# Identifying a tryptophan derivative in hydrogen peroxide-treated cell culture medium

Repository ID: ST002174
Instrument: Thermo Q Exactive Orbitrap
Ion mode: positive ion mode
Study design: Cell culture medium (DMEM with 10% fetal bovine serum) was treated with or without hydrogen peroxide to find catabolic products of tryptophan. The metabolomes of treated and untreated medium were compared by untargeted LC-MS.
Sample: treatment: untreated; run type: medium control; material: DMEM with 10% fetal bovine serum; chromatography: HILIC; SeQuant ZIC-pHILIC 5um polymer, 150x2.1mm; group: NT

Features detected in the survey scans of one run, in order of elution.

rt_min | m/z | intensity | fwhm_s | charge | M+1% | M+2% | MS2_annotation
10.99 | 268.102 | 8.8e5 | 10 | 1 | 9 | - |
10.99 | 164.091 | 6.9e5 | 12 | - | - | - |
10.99 | 157.074 | 6.9e5 | 14 | - | - | - |
10.99 | 95.061 | 5.4e5 | 14 | - | - | - |
11.07 | 74.097 | 1.4e6 | 46 | - | - | - |
11.07 | 156.112 | 7.9e5 | 15 | - | - | - |
11.09 | 309.087 | 5.5e6 | 15 | 1 | 9 | 4 |
11.09 | 308.090 | 4.3e6 | 14 | 1 | 9 | 14 |
11.09 | 146.092 | 4.0e6 | 12 | 1 | 4 | - |
11.11 | 331.069 | 8.5e5 | 10 | - | - | - |
11.11 | 330.072 | 6.1e5 | 12 | - | - | - |
11.14 | 170.055 | 8.2e6 | 12 | 1 | 4 | - |
11.14 | 131.074 | 2.5e6 | 5 | - | - | - |
11.14 | 110.027 | 1.7e6 | 10 | - | - | - |
11.14 | 317.120 | 5.4e5 | 11 | - | - | - |
11.14 | 186.029 | 4.8e5 | 12 | - | - | - |
11.17 | 152.093 | 1.6e7 | 14 | - | - | - |
11.17 | 135.066 | 7.1e6 | 14 | - | - | - |
11.17 | 148.105 | 5.6e6 | 13 | 1 | 6 | - |
11.17 | 88.058 | 1.3e6 | 14 | - | - | - |
11.17 | 85.056 | 6.9e5 | 11 | - | - | - |
11.17 | 130.076 | 6.6e5 | 13 | - | - | - |
11.20 | 148.073 | 5.5e8 | 14 | 1 | 6 | 1 |
11.20 | 131.047 | 2.6e8 | 14 | 1 | 6 | 1 |
11.20 | 130.050 | 6.0e7 | 14 | - | - | - |
11.20 | 85.042 | 5.1e7 | 14 | 1 | 4 | - |
11.20 | 147.076 | 1.4e7 | 14 | - | - | - | Glutamine, C5H10N2O3 [M+H]+
11.20 | 102.068 | 6.0e6 | 13 | 1 | 3 | - |
11.20 | 149.070 | 2.5e6 | 13 | 1 | 5 | - |
11.20 | 295.139 | 1.7e6 | 11 | 1 | 11 | - |
11.22 | 172.073 | 1.3e7 | 13 | 1 | 5 | 1 |
11.22 | 130.965 | 5.4e5 | 13 | - | - | - |
11.25 | 258.109 | 1.4e7 | 6 | 1 | 8 | - |
11.25 | 131.074 | 2.8e6 | 11 | - | - | - |
11.27 | 126.022 | 2.1e7 | 9 | 1 | 1 | 2 |
11.27 | 148.106 | 4.1e6 | 10 | - | - | - |
11.27 | 85.056 | 5.0e5 | 10 | - | - | - |
11.27 | 130.077 | 4.8e5 | 8 | - | - | - |
11.30 | 148.040 | 3.3e6 | 8 | - | - | - |
11.30 | 131.020 | 1.6e6 | 8 | - | - | - |
11.33 | 153.077 | 1.5e6 | 11 | - | - | - |
11.33 | 288.074 | 6.8e5 | 11 | - | - | - |
11.35 | 149.057 | 7.1e7 | 13 | 1 | 4 | 1 |
11.35 | 148.060 | 5.6e7 | 13 | 1 | 4 | 5 |
11.35 | 84.045 | 4.2e6 | 14 | 1 | 6 | - |
11.35 | 103.052 | 2.1e6 | 14 | - | - | - |
11.35 | 102.055 | 1.4e6 | 13 | - | - | - |
11.35 | 183.982 | 9.1e5 | 16 | - | - | - |
11.35 | 185.123 | 5.0e5 | 19 | - | - | - |
11.38 | 154.074 | 2.9e6 | 12 | - | - | - |
11.38 | 98.985 | 1.6e6 | 8 | - | - | - |
11.40 | 86.097 | 4.2e6 | 17 | 1 | 6 | - |
11.40 | 90.055 | 4.0e6 | 13 | - | - | - |
11.40 | 183.936 | 2.2e6 | 11 | - | - | - |
11.40 | 149.089 | 6.1e5 | 12 | - | - | - |
11.40 | 183.383 | 5.8e5 | 17 | - | - | - |
11.40 | 367.263 | 5.7e5 | 14 | - | - | - |
11.40 | 184.767 | 5.0e5 | 17 | - | - | - |
11.40 | 166.026 | 4.9e5 | 21 | - | - | - |
11.43 | 184.073 | 1.4e9 | 19 | 1 | 6 | 1 |
11.43 | 367.138 | 1.1e8 | 15 | 1 | 9 | 1 |
11.43 | 185.070 | 3.8e6 | 15 | - | - | - |
11.43 | 183.771 | 6.1e5 | 11 | - | - | - |
11.46 | 258.109 | 1.0e7 | 7 | - | - | - |
11.46 | 184.119 | 8.1e6 | 7 | 1 | 9 | - |
11.46 | 125.000 | 5.3e6 | 17 | - | - | - |
11.46 | 550.204 | 3.6e6 | 13 | 1 | 17 | - |
11.46 | 354.284 | 1.6e6 | 7 | - | - | - |
11.46 | 120.066 | 9.6e5 | 7 | - | - | - |
11.49 | 184.118 | 1.1e7 | 16 | 1 | 6 | - |
11.49 | 98.985 | 1.6e6 | 11 | - | - | - |
11.49 | 104.107 | 8.6e5 | 18 | - | - | - |
11.52 | 86.061 | 9.6e5 | 14 | - | - | - |
11.54 | 262.050 | 1.5e7 | 30 | - | - | - |
11.54 | 104.071 | 6.6e6 | 12 | 1 | 3 | - |
11.54 | 206.055 | 3.7e6 | 27 | 1 | 6 | - |
11.54 | 389.120 | 1.5e6 | 17 | 1 | 13 | - |
11.54 | 87.045 | 1.2e6 | 9 | - | - | - |
11.54 | 118.086 | 8.9e5 | 12 | - | - | - |
11.54 | 105.068 | 5.5e5 | 12 | - | - | - |
11.56 | 427.105 | 4.1e6 | 22 | 1 | 11 | 4 |
11.58 | 184.028 | 6.7e6 | 10 | - | - | - |
11.63 | 263.053 | 5.9e5 | 30 | - | - | - |
11.65 | 135.042 | 3.6e6 | 9 | 1 | 3 | - |
11.65 | 134.045 | 2.9e6 | 9 | 1 | 4 | 4 | C4H7NO4 [M+H]+
11.65 | 139.055 | 1.6e6 | 9 | - | - | - |
11.65 | 395.160 | 1.3e6 | 27 | 1 | 11 | - |
11.65 | 98.985 | 9.3e5 | 6 | - | - | - |
11.68 | 399.128 | 9.7e5 | 12 | 1 | 10 | - |
11.71 | 216.063 | 4.3e6 | 11 | 1 | 5 | - |
11.71 | 184.119 | 3.3e6 | 9 | - | - | - |
11.71 | 173.021 | 9.6e5 | 11 | - | - | - |
11.73 | 76.040 | 1.7e7 | 11 | 1 | 1 | - |
11.73 | 77.037 | 2.5e6 | 10 | 1 | 2 | 23 |
11.76 | 301.126 | 2.9e6 | 12 | 1 | 8 | - |
11.78 | 118.061 | 9.8e7 | 13 | 1 | 0 | 1 | C3H8N3O2+
11.78 | 119.058 | 1.4e7 | 13 | 1 | 2 | - |
11.78 | 119.064 | 3.0e6 | 13 | - | - | - |
11.78 | 329.148 | 7.3e5 | 13 | 1 | 12 | - |
11.80 | 184.208 | 5.8e5 | 6 | - | - | - |
